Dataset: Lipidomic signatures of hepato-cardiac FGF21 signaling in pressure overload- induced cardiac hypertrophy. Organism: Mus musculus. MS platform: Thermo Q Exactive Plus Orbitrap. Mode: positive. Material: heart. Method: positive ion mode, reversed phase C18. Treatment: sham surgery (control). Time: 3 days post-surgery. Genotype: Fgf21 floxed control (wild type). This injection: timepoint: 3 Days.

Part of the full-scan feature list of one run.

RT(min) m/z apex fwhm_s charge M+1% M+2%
5.89 344.2270 1.7e5 54 - - -
5.89 866.5893 1.4e5 7 - - -
5.89 873.5450 9.6e4 11 - - -
5.89 627.5342 7.9e4 6 - - -
5.89 796.5483 7.7e4 7 - - -
5.91 787.0641 6.0e5 8 2 94 -
5.91 394.0353 1.3e5 8 2 46 -
5.91 772.4892 1.1e5 8 1 49 -
5.91 852.6093 7.6e4 10 1 62 -
5.93 525.0451 7.0e5 9 3 98 -
5.93 760.5853 2.9e5 9 1 48 -
5.93 872.6267 2.2e5 12 1 50 -
5.93 396.3311 1.2e5 52 - - -
5.93 915.6780 1.1e5 10 1 57 -
5.93 274.1641 7.7e4 52 - - -
5.94 184.0730 7.7e5 8 1 5 -
5.94 836.5559 3.7e5 9 1 46 14
5.94 826.6068 2.6e5 12 - - -
5.94 841.6075 7.0e4 8 - - -
5.96 840.6211 1.6e6 12 1 48 14
5.96 820.5246 3.5e5 11 1 52 -
5.96 838.5364 1.8e5 6 1 51 -
5.96 810.6001 1.6e5 15 1 54 -
5.96 214.2273 1.3e5 52 - - -
5.96 1004.7598 7.8e4 7 1 60 -
5.96 885.4919 7.6e4 9 - - -
5.98 714.5067 3.6e5 8 1 46 -
5.98 760.5650 1.5e5 14 1 51 -
5.98 889.5280 1.4e5 12 1 62 -
5.98 805.0512 8.9e4 6 - - -
5.98 722.5125 7.7e4 17 - - -
5.99 851.6339 4.6e5 7 1 50 12
5.99 426.3205 2.6e5 7 2 50 -
5.99 195.1223 1.6e5 5 - - -
5.99 827.6105 1.4e5 12 1 32 -
5.99 872.5380 1.3e5 9 - - -
5.99 742.5749 1.2e5 11 1 49 -
6.01 554.4774 1.1e5 6 - - -
6.01 850.5921 1.1e5 8 - - -
6.03 768.4965 1.1e5 9 - - -
6.04 186.0577 6.2e5 54 - - -
6.04 765.6358 8.4e4 5 - - -
6.06 751.5836 1.9e6 7 1 45 11
6.06 788.5581 1.2e6 15 1 54 -
6.06 376.2944 7.9e5 7 2 52 -
6.06 786.5044 5.6e5 8 1 47 -
6.06 836.5191 3.5e5 7 1 55 -
6.06 352.2321 1.1e5 17 - - -
6.06 432.2947 1.1e5 26 - - -
6.06 745.5852 8.4e4 7 - - -
6.06 858.5006 7.2e4 5 - - -
6.08 171.1852 1.1e6 38 - - -
6.08 416.3725 9.5e4 28 - - -
6.08 334.2214 9.1e4 50 - - -
6.08 808.4859 7.8e4 7 - - -
6.10 738.5071 1.9e6 11 1 42 11
6.10 777.6120 1.4e5 10 1 46 -
6.10 760.4895 1.2e5 8 - - -
6.10 362.2163 9.5e4 32 - - -
6.10 226.1796 9.2e4 50 - - -
6.10 908.6158 7.2e4 10 - - -
6.12 353.2916 3.8e5 7 2 40 -
6.14 798.5039 2.7e5 10 - - -
6.14 195.1224 1.7e5 13 - - -
6.14 404.2634 1.3e5 33 - - -
6.14 388.2684 1.1e5 31 - - -
6.14 376.2320 1.0e5 36 - - -
6.14 348.2372 9.8e4 28 - - -
6.14 378.2477 9.3e4 26 - - -
6.14 302.3045 9.2e4 49 - - -
6.14 390.2841 8.6e4 33 - - -
6.17 877.6423 2.2e5 5 1 61 -
6.17 178.1223 2.0e5 56 - - -
6.17 838.5710 1.8e5 8 - - -
6.17 460.2680 1.8e5 18 - - -
6.17 364.2320 1.6e5 16 - - -
6.17 589.5185 1.6e5 7 - - -
6.17 290.2681 1.3e5 48 - - -
6.17 318.1903 1.3e5 49 - - -
6.17 360.2372 1.3e5 50 - - -
6.17 874.6410 1.3e5 5 - - -
6.17 346.2215 1.3e5 49 - - -
6.17 406.2791 1.1e5 30 - - -
6.17 390.2477 1.0e5 31 - - -
6.17 940.6523 1.0e5 5 - - -
6.17 229.2269 1.0e5 28 - - -
6.17 230.2473 9.9e4 53 - - -
6.17 261.2278 9.6e4 47 - - -
6.17 376.2685 7.6e4 28 - - -
6.18 601.5184 1.3e6 7 1 39 9
6.18 812.5189 5.3e5 5 1 49 -
6.18 893.6366 3.8e5 4 1 63 -
6.18 563.5026 3.0e5 4 - - -
6.18 824.5409 1.8e5 5 - - -
6.18 339.2885 1.6e5 9 - - -
6.18 810.5260 1.5e5 5 - - -
6.18 960.7328 1.4e5 7 - - -
6.18 734.5685 1.2e5 5 - - -
6.18 366.2477 1.2e5 31 - - -
6.18 474.2839 1.0e5 46 - - -
